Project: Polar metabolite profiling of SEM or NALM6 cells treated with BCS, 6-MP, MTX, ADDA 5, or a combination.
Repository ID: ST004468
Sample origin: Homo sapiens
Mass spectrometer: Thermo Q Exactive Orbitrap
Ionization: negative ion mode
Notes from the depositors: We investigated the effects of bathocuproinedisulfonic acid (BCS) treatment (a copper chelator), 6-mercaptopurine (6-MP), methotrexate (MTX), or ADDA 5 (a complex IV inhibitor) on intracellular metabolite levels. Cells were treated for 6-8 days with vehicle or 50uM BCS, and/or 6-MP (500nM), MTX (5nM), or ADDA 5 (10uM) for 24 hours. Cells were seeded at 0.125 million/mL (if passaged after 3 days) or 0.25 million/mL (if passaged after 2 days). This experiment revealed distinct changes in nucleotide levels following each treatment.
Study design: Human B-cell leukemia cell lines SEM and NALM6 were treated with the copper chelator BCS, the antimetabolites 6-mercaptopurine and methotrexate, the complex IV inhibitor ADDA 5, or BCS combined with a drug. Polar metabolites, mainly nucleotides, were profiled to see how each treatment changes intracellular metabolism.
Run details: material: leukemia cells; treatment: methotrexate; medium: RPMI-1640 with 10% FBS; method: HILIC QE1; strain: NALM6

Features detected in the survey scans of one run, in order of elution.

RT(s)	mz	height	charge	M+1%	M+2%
473	172.025	7.5e5	-	-	-
473	168.043	5.7e5	-	-	-
473	168.054	5.7e5	-	-	-
473	291.084	5.6e5	-	-	-
473	283.265	5.5e5	1	21	-
473	698.080	5.1e5	1	7	-
473	168.007	4.6e5	-	-	-
473	252.034	4.1e5	-	-	-
473	171.041	4.1e5	-	-	-
473	212.075	4.0e5	-	-	-
473	168.030	3.9e5	-	-	-
473	160.025	3.8e5	-	-	-
473	161.036	3.7e5	-	-	-
473	272.089	3.4e5	-	-	-
473	134.047	3.2e5	-	-	-
476	96.970	4.4e6	-	-	-
476	383.986	3.4e6	1	17	10
476	149.036	2.8e6	-	-	-
476	190.036	2.4e6	-	-	-
476	245.972	2.3e6	-	-	-
476	335.017	2.1e6	1	16	-
476	137.036	2.0e6	-	-	-
476	130.015	1.6e6	-	-	-
476	151.051	1.6e6	-	-	-
476	138.986	1.5e6	-	-	-
476	80.965	1.5e6	-	-	-
476	337.042	1.5e6	1	15	-
476	155.993	1.1e6	-	-	-
476	281.471	1.0e6	2	31	-
476	167.005	1.0e6	-	-	-
476	100.041	7.4e5	-	-	-
476	235.046	7.1e5	-	-	-
476	351.495	6.0e5	-	-	-
476	201.041	5.7e5	-	-	-
476	293.176	5.6e5	-	-	-
476	249.026	5.5e5	-	-	-
476	125.036	5.2e5	-	-	-
476	129.031	5.0e5	-	-	-
476	292.068	4.9e5	-	-	-
476	140.035	4.6e5	-	-	-
